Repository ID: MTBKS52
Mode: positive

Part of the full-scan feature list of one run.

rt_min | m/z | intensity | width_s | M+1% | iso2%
7.17 | 277.221 | 8.1e0 | 4 | - | -
7.18 | 111.520 | 1.1e1 | 7 | - | -
7.18 | 163.045 | 5.1e0 | 3 | - | -
7.19 | 117.965 | 1.1e1 | 7 | - | -
7.21 | 171.996 | 1.3e1 | 5 | - | -
7.22 | 155.000 | 1.1e1 | 6 | - | -
7.22 | 100.016 | 6.1e0 | 6 | - | -
7.23 | 241.890 | 1.6e1 | 6 | - | -
7.23 | 110.517 | 5.1e0 | 4 | - | -
7.24 | 1464.330 | 4.1e0 | 4 | - | -
7.26 | 331.089 | 1.6e1 | 8 | - | -
7.26 | 140.962 | 7.5e0 | 8 | - | -
7.26 | 125.965 | 4.1e0 | 4 | - | -
7.26 | 101.511 | 3.0e0 | 6 | - | -
7.27 | 110.019 | 2.5e1 | 9 | - | -
7.27 | 143.964 | 1.1e1 | 10 | - | -
7.28 | 156.967 | 1.4e1 | 4 | - | -
7.28 | 142.969 | 1.2e1 | 3 | - | -
7.30 | 102.015 | 7.1e0 | 8 | - | -
7.30 | 1705.080 | 3.0e0 | 6 | - | -
7.31 | 111.519 | 9.1e0 | 8 | - | -
7.31 | 139.989 | 1.4e1 | 9 | - | -
7.31 | 1489.085 | 3.0e0 | 3 | - | -
7.33 | 159.966 | 1.3e1 | 11 | - | -
7.33 | 243.887 | 4.1e0 | 3 | - | -
7.34 | 111.991 | 1.7e1 | 7 | - | -
7.34 | 144.985 | 8.1e0 | 5 | - | -
7.34 | 110.520 | 4.1e0 | 7 | - | -
7.34 | 139.016 | 4.1e0 | 4 | - | -
7.35 | 143.050 | 4.1e0 | 8 | - | -
7.35 | 138.971 | 4.1e0 | 5 | - | -
7.36 | 450.265 | 2.0e0 | 4 | - | -
7.37 | 142.968 | 1.3e1 | 4 | - | -
7.37 | 153.003 | 4.4e0 | 3 | - | -
7.37 | 171.147 | 4.1e0 | 4 | - | -
7.37 | 167.986 | 3.0e0 | 4 | - | -
7.37 | 151.957 | 3.0e0 | 4 | - | -
7.37 | 102.130 | 3.0e0 | 4 | - | -
7.38 | 153.974 | 4.1e0 | 8 | - | -
7.39 | 467.286 | 7.3e0 | 4 | - | -
